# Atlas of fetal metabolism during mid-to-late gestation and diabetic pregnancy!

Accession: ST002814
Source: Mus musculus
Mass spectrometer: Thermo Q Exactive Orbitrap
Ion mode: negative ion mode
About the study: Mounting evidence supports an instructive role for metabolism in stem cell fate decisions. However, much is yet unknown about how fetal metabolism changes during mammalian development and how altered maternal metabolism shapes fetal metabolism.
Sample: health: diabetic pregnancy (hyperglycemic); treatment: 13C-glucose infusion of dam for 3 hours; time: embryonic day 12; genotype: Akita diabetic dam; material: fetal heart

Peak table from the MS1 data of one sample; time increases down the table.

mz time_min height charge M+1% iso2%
286.0124 11.88 2.6e4 - - -
136.9482 11.88 1.6e4 - - -
256.8896 11.88 1.6e4 - - -
231.9854 11.88 1.2e4 - - -
134.9716 11.88 1.1e4 - - -
139.9740 11.88 9.9e3 - - -
272.8825 11.93 4.9e4 - - -
194.9512 11.93 3.0e4 - - -
268.0704 11.93 2.9e4 - - -
140.9813 11.93 2.5e4 - - -
184.9894 11.93 2.4e4 - - -
200.9564 11.93 2.3e4 - - -
328.8784 11.93 2.2e4 - - -
116.9419 11.93 1.9e4 - - -
290.0163 11.93 1.7e4 - - -
306.8965 11.93 1.5e4 - - -
284.0478 11.93 1.4e4 - - -
106.0396 11.93 1.0e4 - - -
194.8754 11.93 9.8e3 - - -
132.9829 11.93 9.6e3 - - -
284.8664 11.93 8.8e3 - - -
224.9468 11.93 8.7e3 - - -
182.9347 11.99 8.5e4 - - -
180.9569 11.99 6.7e4 1 12 -
118.9254 11.99 6.2e4 - - -
192.9103 11.99 4.0e4 - - -
156.9197 11.99 3.5e4 - - -
116.9131 11.99 2.8e4 - - -
184.9326 11.99 2.8e4 - - -
196.9024 11.99 2.3e4 - - -
134.8932 11.99 2.0e4 - - -
204.0039 11.99 1.8e4 - - -
166.0294 11.99 1.5e4 - - -
116.9314 11.99 1.4e4 - - -
258.8910 11.99 1.4e4 - - -
273.8824 11.99 1.2e4 - - -
166.0593 11.99 1.1e4 - - -
179.0338 11.99 1.1e4 - - -
305.9713 11.99 9.3e3 - - -
350.0193 11.99 8.8e3 - - -
323.1450 12.05 1.6e5 1 13 -
114.9326 12.05 1.2e5 - - -
195.9046 12.05 1.1e5 1 8 -
138.9090 12.05 4.7e4 - - -
345.1268 12.05 3.9e4 - - -
246.9290 12.05 3.9e4 - - -
241.0093 12.05 3.2e4 - - -
99.9243 12.05 2.6e4 - - -
262.9073 12.05 2.1e4 - - -
367.1089 12.05 1.6e4 - - -
485.1974 12.05 1.6e4 - - -
240.0214 12.05 1.3e4 - - -
129.9988 12.05 1.2e4 - - -
300.9026 12.05 1.1e4 - - -
184.9478 12.05 1.0e4 - - -
200.9100 12.05 1.0e4 - - -
327.9531 12.05 9.3e3 - - -
178.9019 12.10 4.8e4 - - -
244.8740 12.10 2.0e4 - - -
176.0091 12.10 1.8e4 - - -
172.8846 12.10 1.3e4 - - -
394.8491 12.10 1.0e4 - - -
156.9070 12.10 9.1e3 - - -
316.8891 12.16 2.9e4 - - -
216.8527 12.16 1.7e4 - - -
320.8947 12.16 1.5e4 - - -
187.9041 12.16 1.4e4 - - -
154.9583 12.16 1.3e4 - - -
167.0525 12.16 1.3e4 - - -
116.8934 12.16 1.2e4 - - -
212.8774 12.16 9.2e3 - - -
220.9352 12.22 4.7e4 - - -
116.9406 12.22 2.3e4 - - -
210.0034 12.28 1.6e5 1 9 -
143.9142 12.28 1.6e5 - - -
183.9875 12.28 4.2e4 - - -
144.9144 12.28 1.8e4 - - -
225.0067 12.28 1.7e4 - - -
182.9410 12.28 1.3e4 - - -
112.0025 12.33 7.6e4 - - -
328.0155 12.33 2.2e4 - - -
269.0228 12.33 1.4e4 - - -
249.0032 12.33 1.4e4 - - -
237.0033 12.33 9.5e3 - - -
238.9120 12.39 3.3e4 - - -
351.0088 12.39 3.1e4 - - -
185.0079 12.39 2.4e4 - - -
116.9138 12.39 1.6e4 - - -
145.0904 12.39 1.6e4 - - -
327.0307 12.39 1.4e4 - - -
169.0860 12.39 1.3e4 - - -
230.9902 12.39 1.3e4 - - -
332.0642 12.39 1.0e4 - - -
265.0443 12.39 1.0e4 - - -
242.1026 12.39 9.2e3 - - -
219.0652 12.44 1.1e5 - - -
265.0564 12.44 1.0e5 - - -
115.9192 12.44 1.0e5 - - -
251.0617 12.44 7.4e4 - - -
291.0543 12.44 6.9e4 - - -
285.0373 12.44 6.9e4 - - -
269.0724 12.44 5.6e4 - - -
357.0259 12.44 3.5e4 - - -
160.9341 12.44 3.3e4 - - -
351.1818 12.44 3.2e4 - - -
118.0494 12.44 3.2e4 - - -
287.0382 12.44 3.1e4 - - -
309.0522 12.44 3.1e4 - - -
419.1487 12.44 3.0e4 - - -
145.1157 12.44 2.9e4 - - -
347.1600 12.44 2.8e4 - - -
319.0624 12.44 2.5e4 - - -
263.0798 12.44 2.5e4 - - -
201.0324 12.44 2.3e4 - - -
371.1748 12.44 2.3e4 - - -
374.1333 12.44 2.1e4 - - -
100.9321 12.44 1.9e4 - - -
185.0267 12.44 1.6e4 - - -
230.0749 12.44 1.6e4 - - -
307.0281 12.44 1.6e4 - - -
170.0810 12.44 1.6e4 - - -
397.1668 12.44 1.5e4 - - -
476.1436 12.44 1.4e4 - - -
337.1850 12.44 1.3e4 - - -
310.0051 12.44 1.3e4 - - -
166.0602 12.44 1.2e4 - - -
116.9193 12.44 1.2e4 - - -
199.0684 12.44 1.2e4 - - -
306.9972 12.44 1.1e4 - - -
294.0374 12.44 1.1e4 - - -
240.1427 12.44 1.0e4 - - -
372.9995 12.44 9.9e3 - - -
418.1229 12.44 9.2e3 - - -
262.1440 12.44 8.7e3 - - -
198.9873 12.50 1.7e5 - - -
229.0795 12.50 1.1e5 1 8 -
203.0876 12.50 8.9e4 - - -
245.0226 12.50 7.0e4 - - -
223.0870 12.50 6.3e4 1 15 -
334.1408 12.50 5.6e4 - - -
188.9930 12.50 5.4e4 - - -
234.0035 12.50 4.7e4 - - -
243.0804 12.50 4.2e4 - - -
331.1827 12.50 4.1e4 - - -
356.1852 12.50 3.8e4 - - -
353.1772 12.50 2.9e4 - - -
182.9789 12.50 2.8e4 - - -
206.0084 12.50 2.8e4 - - -
413.1312 12.50 2.7e4 - - -
212.0878 12.50 2.6e4 - - -
269.0602 12.50 2.3e4 - - -
453.1240 12.50 2.0e4 - - -
293.1752 12.50 2.0e4 - - -
433.1434 12.50 1.9e4 - - -
289.0589 12.50 1.9e4 - - -
345.0585 12.50 1.8e4 - - -
146.0939 12.50 1.8e4 - - -
267.0359 12.50 1.7e4 - - -
417.1534 12.50 1.7e4 - - -
205.0854 12.50 1.5e4 - - -
154.9970 12.50 1.5e4 - - -
389.0227 12.50 1.5e4 - - -
241.0852 12.50 1.4e4 - - -
285.0153 12.50 1.3e4 - - -
459.1409 12.50 1.3e4 - - -
301.0642 12.50 1.2e4 - - -
190.0131 12.50 1.2e4 - - -
143.0811 12.50 1.1e4 - - -
455.1252 12.50 1.0e4 - - -
245.0536 12.50 1.0e4 - - -
437.1467 12.50 9.9e3 - - -
349.0301 12.50 9.8e3 - - -
205.0760 12.50 9.8e3 - - -
182.8965 12.55 5.0e4 - - -
252.0142 12.55 4.8e4 - - -
138.9861 12.55 4.4e4 - - -
381.2020 12.55 2.3e4 - - -
139.0056 12.55 1.9e4 - - -
276.9312 12.55 1.8e4 - - -
184.8929 12.55 1.5e4 - - -
440.1046 12.55 1.4e4 - - -
396.1645 12.55 1.4e4 - - -
349.0442 12.55 1.2e4 - - -
164.0339 12.55 1.1e4 - - -
329.0509 12.55 1.1e4 - - -
233.0294 12.55 1.1e4 - - -
182.9562 12.61 7.3e4 - - -
320.0612 12.61 5.2e4 - - -
184.9353 12.61 2.1e4 - - -
104.9986 12.61 1.5e4 - - -
342.0431 12.61 1.5e4 - - -
281.0212 12.61 1.1e4 - - -
141.9197 12.61 8.5e3 - - -
258.9202 12.66 2.1e4 - - -
162.9592 12.66 1.6e4 - - -
391.0012 12.66 1.4e4 - - -
244.1654 12.66 1.0e4 - - -
184.9867 12.72 2.7e4 - - -
241.9934 12.72 1.8e4 - - -
306.1662 12.72 1.8e4 - - -
199.9526 12.72 9.4e3 - - -
198.9531 12.77 8.4e4 - - -
182.9302 12.77 3.8e4 - - -
164.9826 12.77 3.6e4 - - -
298.9126 12.77 2.1e4 - - -
242.9604 12.77 1.3e4 - - -
137.9898 12.77 1.1e4 - - -
160.9682 12.83 2.8e4 - - -
197.9567 12.83 2.1e4 - - -
163.9861 12.83 1.9e4 - - -
186.9642 12.83 1.8e4 - - -
341.1907 12.88 3.4e4 - - -
173.0805 12.88 2.0e4 - - -
183.0279 12.94 4.7e4 - - -
182.8991 12.94 2.6e4 - - -
173.0944 12.94 2.1e4 - - -
406.1728 12.94 1.3e4 - - -
313.0212 12.94 1.0e4 - - -
369.1967 12.99 1.7e5 1 13 -
384.1912 12.99 1.1e5 1 15 -
347.2150 12.99 9.4e4 1 14 -
279.0679 12.99 8.2e4 1 8 -
293.0624 12.99 5.6e4 - - -
271.0807 12.99 4.4e4 - - -
112.9358 12.99 3.5e4 - - -
315.0442 12.99 3.1e4 - - -
173.1273 12.99 2.6e4 - - -
211.0591 12.99 2.5e4 - - -
225.9983 12.99 2.3e4 - - -
182.0084 12.99 2.0e4 - - -
391.1662 12.99 1.4e4 - - -
475.1611 12.99 1.4e4 - - -
373.0650 12.99 1.3e4 - - -
580.2839 12.99 1.3e4 - - -
558.3017 12.99 1.2e4 - - -
235.0779 13.05 1.3e5 1 10 -
301.0498 13.05 7.6e4 - - -
229.0609 13.05 7.0e4 - - -
178.0585 13.05 6.8e4 - - -
362.1469 13.05 6.2e4 1 14 -
391.1788 13.05 5.6e4 1 10 -
257.0860 13.05 5.5e4 - - -
225.0031 13.05 5.3e4 - - -
213.0833 13.05 5.0e4 - - -
174.1006 13.05 5.0e4 - - -
295.0327 13.05 4.2e4 - - -
251.0934 13.05 3.3e4 - - -
156.0765 13.05 2.8e4 - - -
184.9318 13.05 2.7e4 - - -
521.3257 13.05 2.2e4 - - -
317.0235 13.05 1.5e4 - - -
369.1846 13.05 1.5e4 - - -
341.0421 13.05 1.4e4 - - -
385.1611 13.05 1.3e4 - - -
251.0521 13.05 1.3e4 - - -
273.0756 13.05 1.3e4 - - -
384.1288 13.05 1.2e4 - - -
407.1430 13.05 1.2e4 - - -
329.0708 13.05 1.2e4 - - -
400.9960 13.05 1.2e4 - - -
295.0417 13.05 1.1e4 - - -
377.0364 13.05 1.0e4 - - -
262.0765 13.05 1.0e4 - - -
222.0837 13.05 9.7e3 - - -
182.9352 13.10 8.5e4 - - -
253.0756 13.10 4.1e4 - - -
335.0252 13.10 2.4e4 - - -
319.0476 13.10 2.1e4 - - -
291.0860 13.10 1.2e4 - - -
385.0316 13.10 1.2e4 - - -
365.1905 13.10 1.1e4 - - -
407.0134 13.10 9.5e3 - - -
337.0264 13.10 9.3e3 - - -
209.0080 13.16 7.7e4 - - -
196.9748 13.16 3.4e4 - - -
173.1296 13.16 1.8e4 - - -
261.0034 13.16 1.4e4 - - -
85.0029 13.16 8.5e3 - - -
219.9389 13.21 1.4e4 - - -
317.8729 13.26 2.8e4 - - -
166.0778 13.26 9.8e3 - - -
153.0655 13.32 1.6e4 - - -
206.0085 13.32 1.4e4 - - -
159.9717 13.32 8.5e3 - - -
182.9788 13.38 2.6e4 - - -
260.9284 13.38 1.9e4 - - -
182.9867 13.43 5.7e4 - - -
238.8879 13.49 1.1e4 - - -
184.9509 13.54 2.0e4 - - -
94.9916 13.60 1.9e5 - - -
209.1008 13.60 6.1e4 - - -
249.0936 13.60 1.7e4 - - -
293.0836 13.60 1.3e4 - - -
315.0652 13.60 1.2e4 - - -
398.2066 13.60 1.1e4 - - -
182.9561 13.66 7.4e4 - - -
225.0031 13.71 7.5e4 - - -
166.0472 13.71 8.9e3 - - -
241.9934 13.77 5.5e4 - - -
184.9368 13.77 2.1e4 - - -
120.0440 13.77 9.2e3 - - -
183.0298 13.84 4.8e4 - - -
258.0038 13.84 1.8e4 - - -
182.9294 13.89 2.6e4 - - -
118.9408 13.95 1.1e5 - - -
282.8549 13.95 1.1e5 - - -
280.8598 13.95 3.7e4 - - -
471.9604 13.95 3.5e4 - - -
300.8529 13.95 3.2e4 - - -
316.8305 13.95 2.2e4 - - -
320.8521 13.95 2.1e4 - - -
146.9195 13.95 1.6e4 - - -
278.8709 13.95 1.5e4 - - -
340.8456 13.95 1.4e4 - - -
298.8287 13.95 1.4e4 - - -
360.8444 13.95 1.3e4 - - -
402.8131 13.95 9.8e3 - - -
342.8644 13.95 9.4e3 - - -
322.8472 14.01 3.8e4 - - -
493.9428 14.01 2.5e4 - - -
388.8189 14.01 2.1e4 - - -
240.8951 14.01 2.1e4 - - -
276.8468 14.01 2.0e4 - - -
358.8495 14.01 2.0e4 - - -
138.9308 14.01 1.8e4 - - -
378.8422 14.01 1.5e4 - - -
294.8485 14.01 1.4e4 - - -
380.8313 14.01 1.3e4 - - -
449.9786 14.01 9.8e3 - - -
174.9458 14.01 8.8e3 - - -
198.9658 14.01 8.7e3 - - -
471.8977 14.06 9.2e3 - - -
183.0278 14.12 4.2e4 - - -
184.9516 14.12 1.9e4 - - -
182.9417 14.12 1.2e4 - - -
182.9562 14.24 7.4e4 - - -
252.9983 14.24 4.5e4 - - -
194.9389 14.24 8.7e3 - - -
380.8189 14.30 2.7e4 - - -
424.7952 14.30 1.2e4 - - -
179.9087 14.30 1.1e4 - - -
340.8389 14.36 2.1e5 - - -
158.9240 14.36 1.8e5 - - -
362.8211 14.36 6.4e4 - - -
384.8029 14.36 3.3e4 - - -
178.9140 14.36 3.2e4 - - -
358.8371 14.36 3.1e4 - - -
551.9271 14.36 2.6e4 - - -
529.9441 14.36 2.2e4 - - -
360.8255 14.36 2.1e4 - - -
320.8613 14.36 1.9e4 - - -
356.8038 14.36 1.9e4 - - -
186.9032 14.36 1.9e4 - - -
378.7852 14.36 1.5e4 - - -
573.9092 14.36 1.4e4 - - -
402.8005 14.36 1.4e4 - - -
266.0099 14.36 1.2e4 - - -
212.8945 14.36 1.1e4 - - -
460.7976 14.36 1.1e4 - - -
418.7781 14.36 1.0e4 - - -
356.8133 14.36 9.7e3 - - -
97.0393 14.36 8.6e3 - - -
182.9871 14.42 6.8e4 - - -
438.8159 14.42 1.6e4 - - -
197.8941 14.42 1.3e4 - - -
123.9007 14.42 1.0e4 - - -
242.9775 14.59 2.2e4 - - -
180.9510 14.59 1.2e4 - - -
166.0602 14.65 1.2e4 - - -
182.9788 14.70 2.7e4 - - -
182.8965 14.77 4.2e4 - - -
420.8052 14.77 2.6e4 - - -
209.8920 14.77 2.4e4 - - -
168.0572 14.77 1.1e4 - - -
420.7923 14.77 1.0e4 - - -
438.8026 14.77 9.9e3 - - -
238.8693 14.77 8.7e3 - - -
398.8232 14.82 1.2e5 - - -
198.9077 14.82 2.2e4 - - -
442.7871 14.82 1.3e4 - - -
169.0860 14.82 1.2e4 - - -
166.0312 14.82 1.1e4 - - -
237.8706 14.82 9.9e3 - - -
184.9944 14.82 8.8e3 - - -
182.9558 14.93 7.7e4 - - -
182.9373 14.93 7.5e4 - - -
182.9867 14.93 5.7e4 - - -
184.9510 14.93 2.1e4 - - -
76.9899 14.93 9.0e3 - - -
251.0393 14.93 8.6e3 - - -
152.9256 14.99 1.8e4 - - -
240.0215 14.99 1.4e4 - - -
184.9860 15.10 2.2e4 - - -
290.0164 15.10 2.0e4 - - -
136.9482 15.10 1.8e4 - - -
415.9907 15.10 1.0e4 - - -
173.0806 15.16 1.3e4 - - -
258.9990 15.16 1.0e4 - - -
169.0857 15.16 9.9e3 - - -
258.0038 15.22 3.8e4 - - -
